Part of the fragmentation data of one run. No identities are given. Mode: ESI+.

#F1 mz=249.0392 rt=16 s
<peaks>
(104.108, 100)
(105.111, 15)
(106.066, 2)
(106.114, 2)
(116.073, 3)
(144.103, 4)
(184.108, 2)
(221.035, 2)
(247.208, 10)
(249.040, 8)
</peaks>

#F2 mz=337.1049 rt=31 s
<peaks>
(113.018, 52)
(130.065, 40)
(160.062, 100)
(168.068, 26)
(218.039, 27)
(240.903, 29)
(246.986, 31)
(292.977, 34)
(293.192, 26)
(294.963, 24)
</peaks>

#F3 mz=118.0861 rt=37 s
<peaks>
(116.974, 11)
(117.328, 5)
(118.042, 9)
(118.086, 100)
(118.393, 4)
(118.416, 10)
</peaks>

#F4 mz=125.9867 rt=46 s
<peaks>
(84.959, 100)
(102.971, 10)
(109.027, 7)
(120.965, 7)
(123.049, 5)
</peaks>

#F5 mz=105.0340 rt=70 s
<peaks>
(95.048, 19)
(105.034, 100)
</peaks>

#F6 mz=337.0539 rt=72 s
<peaks>
(116.072, 3)
(127.047, 3)
(145.048, 3)
(215.021, 3)
(215.080, 3)
(241.962, 3)
(300.086, 3)
(305.036, 3)
(319.039, 5)
(337.055, 100)
</peaks>

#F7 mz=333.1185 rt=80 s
<peaks>
(105.034, 39)
(123.048, 10)
(147.026, 8)
(149.060, 100)
(150.068, 8)
(153.054, 7)
(172.096, 26)
(173.116, 7)
(211.102, 7)
(297.061, 8)
</peaks>

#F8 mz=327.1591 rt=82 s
<peaks>
(127.038, 30)
(145.051, 27)
(191.071, 14)
(231.053, 14)
(239.070, 18)
(249.061, 27)
(271.099, 29)
(297.112, 11)
(311.112, 31)
(327.158, 100)
</peaks>

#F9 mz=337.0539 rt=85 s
<peaks>
(136.073, 5)
(158.091, 7)
(164.074, 5)
(175.061, 4)
(183.048, 5)
(225.094, 4)
(231.072, 5)
(237.152, 5)
(335.108, 6)
(337.053, 100)
</peaks>

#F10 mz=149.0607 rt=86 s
<peaks>
(78.995, 5)
(121.059, 10)
(134.037, 9)
(146.002, 7)
(146.033, 4)
(149.061, 100)
</peaks>

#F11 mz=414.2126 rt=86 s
<peaks>
(121.063, 15)
(130.084, 15)
(136.062, 53)
(174.072, 35)
(177.049, 13)
(237.025, 15)
(245.106, 15)
(412.098, 26)
(412.148, 17)
(414.217, 100)
</peaks>

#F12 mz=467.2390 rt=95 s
<peaks>
(145.050, 7)
(151.107, 8)
(160.076, 24)
(177.050, 6)
(178.084, 8)
(211.074, 6)
(271.154, 5)
(309.028, 6)
(345.776, 6)
(467.239, 100)
</peaks>

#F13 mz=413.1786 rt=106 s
<peaks>
(121.097, 7)
(149.068, 7)
(166.088, 5)
(191.067, 6)
(207.063, 6)
(235.107, 6)
(310.124, 5)
(335.160, 6)
(411.185, 6)
(413.178, 100)
</peaks>

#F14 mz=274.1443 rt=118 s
<peaks>
(144.079, 14)
(172.076, 43)
(173.092, 12)
(189.066, 12)
(202.090, 45)
(225.122, 13)
(229.086, 12)
(256.136, 73)
(259.825, 12)
(274.141, 100)
</peaks>

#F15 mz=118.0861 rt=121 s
<peaks>
(115.136, 11)
(118.087, 100)
</peaks>

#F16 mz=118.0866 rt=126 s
<peaks>
(96.997, 10)
(118.085, 100)
</peaks>

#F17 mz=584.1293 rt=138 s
<peaks>
(283.062, 20)
(313.067, 45)
(335.054, 30)
(369.024, 40)
(387.036, 43)
(405.051, 21)
(437.085, 51)
(455.095, 100)
(489.066, 21)
(584.129, 63)
</peaks>

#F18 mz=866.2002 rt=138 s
<peaks>
(283.056, 10)
(313.069, 14)
(387.036, 21)
(397.098, 15)
(415.103, 11)
(433.113, 41)
(434.115, 11)
(565.156, 100)
(566.168, 14)
(864.352, 13)
</peaks>

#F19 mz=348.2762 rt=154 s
<peaks>
(137.135, 14)
(138.092, 15)
(198.077, 13)
(225.118, 13)
(255.123, 13)
(273.081, 17)
(312.116, 14)
(330.256, 19)
(346.258, 16)
(348.275, 100)
</peaks>

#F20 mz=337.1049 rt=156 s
<peaks>
(85.016, 6)
(133.064, 7)
(137.052, 5)
(145.066, 6)
(168.040, 6)
(172.037, 5)
(177.169, 6)
(189.037, 11)
(327.106, 6)
(337.104, 100)
</peaks>

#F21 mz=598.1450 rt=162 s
<peaks>
(271.062, 100)
(272.065, 13)
(337.109, 27)
(345.027, 21)
(363.040, 21)
(433.107, 16)
(434.123, 8)
(579.166, 26)
(580.177, 8)
(595.250, 9)
</peaks>

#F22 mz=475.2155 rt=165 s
<peaks>
(145.050, 39)
(167.107, 27)
(191.147, 27)
(207.065, 23)
(208.141, 23)
(209.157, 40)
(225.151, 25)
(227.164, 100)
(288.042, 21)
(317.074, 25)
</peaks>

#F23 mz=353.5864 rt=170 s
<peaks>
(203.024, 30)
(286.041, 30)
(301.069, 100)
(302.068, 40)
(317.075, 21)
(320.263, 18)
(329.068, 19)
(333.080, 20)
(335.084, 23)
(342.076, 30)
</peaks>

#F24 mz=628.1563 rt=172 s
<peaks>
(153.129, 16)
(207.065, 16)
(219.103, 15)
(286.046, 14)
(301.069, 100)
(305.245, 16)
(341.271, 16)
(359.281, 18)
(393.047, 27)
(609.187, 16)
</peaks>

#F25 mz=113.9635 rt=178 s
<peaks>
(74.937, 17)
(90.940, 14)
(108.961, 14)
(113.963, 100)
</peaks>

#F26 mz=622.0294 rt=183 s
<peaks>
(135.114, 9)
(153.092, 9)
(207.065, 35)
(269.107, 8)
(317.064, 62)
(323.262, 13)
(339.256, 9)
(393.968, 13)
(510.131, 10)
(622.029, 100)
</peaks>

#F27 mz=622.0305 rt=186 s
<peaks>
(177.057, 9)
(223.123, 7)
(272.147, 8)
(303.078, 10)
(317.062, 17)
(323.256, 7)
(337.111, 12)
(365.129, 8)
(455.962, 8)
(622.028, 100)
</peaks>

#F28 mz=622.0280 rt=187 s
<peaks>
(121.102, 6)
(164.057, 5)
(207.066, 14)
(308.231, 7)
(317.080, 6)
(354.963, 6)
(365.129, 6)
(540.009, 7)
(620.187, 7)
(622.028, 100)
</peaks>

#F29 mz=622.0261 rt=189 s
<peaks>
(191.068, 8)
(253.138, 8)
(301.229, 7)
(317.063, 12)
(317.092, 11)
(365.136, 8)
(393.973, 12)
(479.154, 11)
(540.006, 12)
(622.026, 100)
</peaks>

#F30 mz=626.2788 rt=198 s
<peaks>
(119.050, 6)
(127.039, 5)
(147.044, 5)
(175.040, 10)
(207.065, 100)
(208.069, 12)
(351.103, 6)
(369.114, 18)
(369.225, 4)
(409.110, 4)
</peaks>

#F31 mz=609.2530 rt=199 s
<peaks>
(147.043, 12)
(175.039, 28)
(207.066, 100)
(208.072, 9)
(301.072, 8)
(302.075, 3)
(351.107, 7)
(352.111, 3)
(369.117, 8)
(582.216, 3)
</peaks>

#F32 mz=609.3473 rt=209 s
<peaks>
(165.131, 31)
(207.070, 19)
(289.249, 44)
(291.263, 28)
(303.086, 28)
(305.247, 18)
(307.262, 100)
(308.263, 21)
(325.278, 41)
(349.141, 21)
</peaks>

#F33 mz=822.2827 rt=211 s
<peaks>
(149.059, 35)
(153.019, 31)
(153.055, 36)
(191.103, 24)
(195.030, 30)
(207.065, 17)
(497.143, 100)
(577.160, 17)
(643.198, 25)
(805.245, 16)
</peaks>

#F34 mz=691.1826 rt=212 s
<peaks>
(145.031, 8)
(175.034, 9)
(207.067, 100)
(208.071, 12)
(235.078, 7)
(269.828, 8)
(453.166, 8)
(495.149, 7)
(606.682, 7)
(664.919, 7)
</peaks>

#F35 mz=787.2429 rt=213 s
<peaks>
(85.030, 26)
(129.052, 21)
(155.009, 20)
(311.093, 100)
(312.104, 32)
(385.084, 21)
(479.093, 28)
(479.135, 44)
(667.186, 25)
(784.253, 37)
</peaks>

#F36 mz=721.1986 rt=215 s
<peaks>
(121.100, 5)
(147.041, 14)
(149.062, 4)
(175.040, 18)
(207.067, 100)
(208.072, 6)
(209.050, 4)
(344.230, 3)
(369.124, 5)
(501.340, 3)
</peaks>

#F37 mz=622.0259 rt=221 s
<peaks>
(143.085, 9)
(148.127, 8)
(222.901, 8)
(323.252, 9)
(395.084, 9)
(475.990, 14)
(541.035, 8)
(559.039, 8)
(619.204, 10)
(622.030, 100)
</peaks>

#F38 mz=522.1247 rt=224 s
<peaks>
(121.107, 5)
(196.039, 5)
(219.170, 6)
(274.071, 100)
(275.075, 19)
(310.105, 5)
(498.496, 6)
(507.501, 7)
(520.201, 6)
(522.124, 76)
</peaks>

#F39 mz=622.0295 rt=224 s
<peaks>
(154.068, 9)
(178.046, 14)
(254.929, 10)
(269.947, 9)
(283.111, 8)
(332.948, 9)
(365.131, 8)
(521.178, 9)
(619.290, 12)
(622.033, 100)
</peaks>

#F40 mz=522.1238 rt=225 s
<peaks>
(201.101, 14)
(203.054, 11)
(231.057, 16)
(273.156, 14)
(274.070, 100)
(275.076, 34)
(464.160, 13)
(468.129, 12)
(500.493, 11)
(522.128, 58)
</peaks>

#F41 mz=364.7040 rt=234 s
<peaks>
(86.097, 100)
(109.100, 14)
(138.124, 12)
(167.084, 14)
(197.080, 14)
(275.932, 12)
(327.192, 13)
(336.697, 13)
(339.159, 12)
(364.700, 13)
</peaks>

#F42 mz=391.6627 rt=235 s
<peaks>
(136.079, 18)
(147.044, 14)
(203.095, 14)
(241.101, 14)
(259.128, 13)
(265.030, 17)
(331.086, 26)
(368.652, 13)
(382.178, 16)
(391.660, 100)
</peaks>

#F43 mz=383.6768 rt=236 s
<peaks>
(130.064, 5)
(159.117, 3)
(174.087, 2)
(202.072, 2)
(207.059, 2)
(295.079, 2)
(313.136, 4)
(374.675, 11)
(375.168, 4)
(383.676, 100)
</peaks>

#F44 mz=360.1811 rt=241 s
<peaks>
(163.074, 25)
(255.067, 17)
(270.089, 25)
(298.085, 100)
(326.078, 75)
(327.078, 15)
(328.085, 16)
(343.081, 20)
(344.088, 74)
(345.093, 35)
</peaks>

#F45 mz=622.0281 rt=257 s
<peaks>
(109.025, 12)
(139.115, 11)
(213.138, 9)
(323.259, 14)
(413.983, 11)
(449.186, 11)
(475.990, 9)
(540.008, 23)
(619.096, 11)
(622.032, 100)
</peaks>

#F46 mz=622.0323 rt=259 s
<peaks>
(214.949, 7)
(228.907, 7)
(321.234, 13)
(324.274, 14)
(357.148, 10)
(365.144, 7)
(407.119, 7)
(527.426, 12)
(540.017, 17)
(622.029, 100)
</peaks>

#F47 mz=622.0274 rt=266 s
<peaks>
(81.037, 7)
(185.064, 9)
(231.040, 6)
(321.240, 6)
(332.936, 9)
(371.297, 7)
(440.356, 6)
(505.138, 7)
(540.013, 12)
(622.030, 100)
</peaks>

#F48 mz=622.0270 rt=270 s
<peaks>
(135.005, 6)
(177.053, 7)
(289.951, 7)
(336.947, 7)
(354.839, 7)
(393.974, 10)
(395.111, 11)
(423.184, 8)
(540.002, 11)
(622.026, 100)
</peaks>

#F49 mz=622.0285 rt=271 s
<peaks>
(228.107, 5)
(329.020, 5)
(330.967, 7)
(395.109, 25)
(396.108, 6)
(455.987, 7)
(478.006, 6)
(540.010, 7)
(592.895, 5)
(622.028, 100)
</peaks>

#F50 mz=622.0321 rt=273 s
<peaks>
(196.096, 9)
(288.938, 8)
(368.249, 10)
(413.974, 12)
(440.825, 9)
(449.254, 8)
(455.981, 11)
(518.031, 9)
(558.030, 10)
(622.032, 100)
</peaks>

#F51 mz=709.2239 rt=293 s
<peaks>
(203.091, 5)
(301.167, 5)
(337.105, 48)
(338.110, 11)
(365.064, 10)
(367.082, 31)
(395.109, 100)
(396.119, 36)
(513.306, 7)
(690.329, 6)
</peaks>

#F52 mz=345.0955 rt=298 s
<peaks>
(149.061, 35)
(227.071, 25)
(231.107, 27)
(239.993, 28)
(241.053, 27)
(284.066, 100)
(287.054, 30)
(294.195, 33)
(312.068, 55)
(330.070, 69)
</peaks>

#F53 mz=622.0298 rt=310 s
<peaks>
(245.927, 13)
(350.892, 8)
(373.965, 7)
(433.969, 6)
(455.990, 11)
(494.822, 7)
(544.154, 6)
(577.554, 8)
(619.317, 8)
(622.026, 100)
</peaks>

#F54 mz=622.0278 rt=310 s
<peaks>
(130.056, 8)
(204.975, 9)
(245.927, 6)
(415.977, 11)
(493.977, 6)
(500.609, 6)
(524.924, 5)
(558.013, 7)
(596.968, 6)
(622.034, 100)
</peaks>

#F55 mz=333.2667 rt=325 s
<peaks>
(121.106, 11)
(149.037, 8)
(149.061, 100)
(165.129, 9)
(173.127, 14)
(279.231, 28)
(280.234, 10)
(294.899, 8)
(298.235, 10)
(299.049, 11)
</peaks>

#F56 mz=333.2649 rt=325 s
<peaks>
(99.985, 5)
(149.058, 100)
(150.064, 10)
(181.109, 7)
(188.131, 9)
(261.228, 6)
(279.231, 33)
(280.239, 14)
(292.960, 7)
(297.244, 11)
</peaks>

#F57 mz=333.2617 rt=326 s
<peaks>
(81.071, 7)
(105.034, 13)
(108.043, 6)
(149.059, 100)
(150.063, 22)
(167.069, 6)
(167.143, 9)
(269.269, 7)
(284.057, 6)
(299.088, 7)
</peaks>

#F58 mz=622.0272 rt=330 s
<peaks>
(125.065, 10)
(147.115, 11)
(300.916, 8)
(304.927, 9)
(353.250, 8)
(393.970, 11)
(455.027, 12)
(539.997, 14)
(541.005, 9)
(622.028, 100)
</peaks>

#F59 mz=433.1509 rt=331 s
<peaks>
(183.036, 17)
(235.151, 16)
(260.939, 18)
(336.827, 20)
(348.975, 18)
(360.077, 18)
(369.062, 20)
(374.033, 16)
(403.106, 100)
(404.108, 30)
</peaks>

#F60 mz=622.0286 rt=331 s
<peaks>
(90.978, 8)
(204.973, 7)
(216.923, 8)
(253.980, 8)
(341.110, 7)
(451.541, 11)
(494.008, 8)
(494.163, 9)
(539.997, 14)
(622.028, 100)
</peaks>

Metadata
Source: Citrus sinensis
Instrument: maXis 4G
Study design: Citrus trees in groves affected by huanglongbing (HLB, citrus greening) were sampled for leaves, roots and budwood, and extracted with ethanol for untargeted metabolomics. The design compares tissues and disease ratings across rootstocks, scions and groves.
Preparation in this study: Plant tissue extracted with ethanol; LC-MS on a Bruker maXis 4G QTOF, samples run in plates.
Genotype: rootstock: Swingle
Strain: Hamlin
Material: Leaf
Hlb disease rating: 1
Health: Survivor
Title: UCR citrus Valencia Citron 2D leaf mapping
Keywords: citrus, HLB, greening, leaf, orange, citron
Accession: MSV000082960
